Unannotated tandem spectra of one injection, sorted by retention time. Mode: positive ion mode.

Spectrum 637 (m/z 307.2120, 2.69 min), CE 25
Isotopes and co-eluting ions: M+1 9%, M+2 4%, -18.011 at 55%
│ m/z │ intensité │
│ 101.9717 │ 1 │
│ 153.0033 │ 3 │
│ 155.0190 │ 17 │
│ 156.0184 │ 1 │
│ 171.0139 │ 100 │
│ 172.0135 │ 7 │
│ 202.0777 │ 4 │
│ 223.1179 │ 9 │
│ 230.0641 │ 2 │
│ 239.1127 │ 47 │
│ 240.1142 │ 6 │
│ 258.0706 │ 2 │
│ 307.2117 │ 45 │

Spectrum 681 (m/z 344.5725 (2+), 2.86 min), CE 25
│ m/z │ intensité │
│ 121.0283 │ 20 │
│ 126.0548 │ 33 │
│ 173.5435 │ 31 │
│ 174.1805 │ 17 │
│ 187.9704 │ 18 │
│ 198.9695 │ 20 │
│ 202.0777 │ 55 │
│ 234.9899 │ 35 │
│ 244.1376 │ 17 │
│ 274.0927 │ 69 │
│ 277.0008 │ 94 │
│ 289.4234 │ 24 │
│ 292.1028 │ 100 │
│ 295.0116 │ 21 │
│ 319.0131 │ 26 │
│ 365.0190 │ 17 │
│ 379.0322 │ 47 │
│ 477.0204 │ 20 │

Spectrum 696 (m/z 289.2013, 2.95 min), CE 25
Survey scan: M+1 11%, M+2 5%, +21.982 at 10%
│ m/z │ intensité │
│ 71.0856 │ 32 │
│ 74.9870 │ 30 │
│ 90.1235 │ 31 │
│ 140.8399 │ 31 │
│ 150.9303 │ 38 │
│ 150.9361 │ 37 │
│ 169.0882 │ 30 │
│ 171.0139 │ 94 │
│ 202.0777 │ 100 │
│ 227.2011 │ 33 │
│ 239.1128 │ 51 │
│ 275.1262 │ 34 │

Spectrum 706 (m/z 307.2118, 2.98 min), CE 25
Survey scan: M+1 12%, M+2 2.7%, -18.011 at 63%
│ m/z │ intensité │
│ 137.0086 │ 5 │
│ 153.0034 │ 31 │
│ 154.0018 │ 2 │
│ 155.0191 │ 22 │
│ 171.0140 │ 100 │
│ 172.0134 │ 5 │
│ 202.0777 │ 6 │
│ 221.1025 │ 20 │
│ 222.1030 │ 2 │
│ 223.1180 │ 13 │
│ 239.1127 │ 43 │
│ 240.1140 │ 6 │
│ 242.7982 │ 2 │
│ 289.2011 │ 20 │
│ 290.2036 │ 4 │
│ 307.2117 │ 47 │

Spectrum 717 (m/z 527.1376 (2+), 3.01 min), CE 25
│ m/z │ intensité │
│ 138.0548 │ 51 │
│ 168.0654 │ 38 │
│ 202.0777 │ 31 │
│ 204.0868 │ 54 │
│ 274.0923 │ 80 │
│ 276.0175 │ 15 │
│ 277.0008 │ 49 │
│ 292.1034 │ 53 │
│ 366.1402 │ 100 │
│ 367.1438 │ 25 │
│ 379.0334 │ 22 │
│ 381.5934 │ 13 │
│ 396.0344 │ 19 │
│ 397.0436 │ 20 │
│ 420.0595 │ 67 │
│ 421.0640 │ 21 │
│ 422.0585 │ 15 │
│ 437.1075 │ 12 │

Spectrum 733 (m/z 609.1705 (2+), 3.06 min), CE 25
│ m/z │ intensité │
│ 138.0548 │ 26 │
│ 145.0495 │ 22 │
│ 150.9329 │ 20 │
│ 168.0656 │ 25 │
│ 202.0777 │ 45 │
│ 204.0867 │ 25 │
│ 274.0925 │ 100 │
│ 277.0011 │ 20 │
│ 292.1031 │ 51 │
│ 366.1399 │ 86 │
│ 379.0325 │ 20 │
│ 396.0362 │ 18 │
│ 420.0596 │ 52 │
│ 437.1064 │ 20 │
│ 517.6382 │ 18 │
│ 527.1386 │ 29 │
│ 527.6405 │ 22 │
│ 528.1427 │ 21 │

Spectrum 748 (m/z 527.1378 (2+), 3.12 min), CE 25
│ m/z │ intensité │
│ 138.0550 │ 42 │
│ 168.0655 │ 32 │
│ 173.5453 │ 20 │
│ 202.0777 │ 29 │
│ 204.0868 │ 35 │
│ 274.0924 │ 96 │
│ 276.0171 │ 22 │
│ 277.0009 │ 44 │
│ 292.1034 │ 37 │
│ 366.1401 │ 100 │
│ 372.5871 │ 35 │
│ 373.0892 │ 24 │
│ 379.0325 │ 19 │
│ 381.5913 │ 19 │
│ 382.0932 │ 18 │
│ 420.0596 │ 58 │
│ 422.0580 │ 16 │
│ 948.5994 │ 14 │

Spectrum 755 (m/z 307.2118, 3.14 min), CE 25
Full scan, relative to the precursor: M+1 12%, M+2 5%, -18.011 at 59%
│ m/z │ intensité │
│ 153.0035 │ 2 │
│ 155.0191 │ 17 │
│ 160.0118 │ 1 │
│ 163.0386 │ 1 │
│ 171.0140 │ 100 │
│ 172.0137 │ 8 │
│ 202.0777 │ 4 │
│ 206.2449 │ 1 │
│ 223.1178 │ 10 │
│ 239.1128 │ 46 │
│ 240.1151 │ 6 │
│ 277.7531 │ 1 │
│ 289.2014 │ 1 │
│ 299.2470 │ 1 │
│ 307.2117 │ 42 │

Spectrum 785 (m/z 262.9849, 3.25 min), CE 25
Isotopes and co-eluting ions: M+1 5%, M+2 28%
│ m/z │ intensité │
│ 57.0336 │ 49 │
│ 129.1723 │ 37 │
│ 136.9533 │ 42 │
│ 145.1238 │ 34 │
│ 146.9736 │ 52 │
│ 163.0052 │ 42 │
│ 164.9843 │ 37 │
│ 172.9892 │ 34 │
│ 174.9691 │ 30 │
│ 202.0777 │ 100 │
│ 216.9793 │ 58 │
│ 234.9894 │ 40 │
│ 262.9849 │ 54 │

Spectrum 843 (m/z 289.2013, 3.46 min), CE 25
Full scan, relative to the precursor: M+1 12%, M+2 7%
│ m/z │ intensité │
│ 57.0700 │ 45 │
│ 66.9416 │ 26 │
│ 141.0029 │ 39 │
│ 150.9147 │ 36 │
│ 150.9250 │ 25 │
│ 150.9359 │ 41 │
│ 150.9481 │ 29 │
│ 163.8492 │ 28 │
│ 170.0572 │ 34 │
│ 171.0141 │ 61 │
│ 202.0777 │ 100 │
│ 214.2666 │ 32 │
│ 227.2009 │ 34 │
│ 276.2556 │ 30 │

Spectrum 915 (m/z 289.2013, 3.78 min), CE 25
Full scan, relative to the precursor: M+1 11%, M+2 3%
│ m/z │ intensité │
│ 78.8777 │ 28 │
│ 137.9698 │ 35 │
│ 163.0949 │ 29 │
│ 171.0140 │ 79 │
│ 175.1021 │ 31 │
│ 202.0777 │ 100 │
│ 267.8823 │ 31 │
│ 268.0612 │ 37 │
│ 276.8150 │ 31 │

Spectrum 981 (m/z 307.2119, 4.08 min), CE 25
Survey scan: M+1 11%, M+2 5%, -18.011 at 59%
│ m/z │ intensité │
│ 106.1251 │ 2 │
│ 137.0083 │ 4 │
│ 145.9662 │ 3 │
│ 153.0034 │ 28 │
│ 155.0190 │ 16 │
│ 171.0139 │ 100 │
│ 172.0135 │ 9 │
│ 202.0777 │ 6 │
│ 207.9661 │ 3 │
│ 212.0244 │ 2 │
│ 221.1024 │ 22 │
│ 222.1031 │ 4 │
│ 223.1183 │ 13 │
│ 239.1129 │ 37 │
│ 240.1138 │ 4 │
│ 289.2014 │ 23 │
│ 290.2033 │ 3 │
│ 307.2120 │ 41 │

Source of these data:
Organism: Homo sapiens
Acquired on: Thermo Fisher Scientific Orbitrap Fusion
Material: infant stool
Extract: methanol
Clinical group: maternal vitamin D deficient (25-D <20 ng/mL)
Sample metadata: sample source: Infant Stool MS Ionization; chromatography: Reversed phase; Phenomenex Luna C18 (100 mm x 1 mm, 3-micron, 100 angstrom Pore); vitamin d status: Low
Title: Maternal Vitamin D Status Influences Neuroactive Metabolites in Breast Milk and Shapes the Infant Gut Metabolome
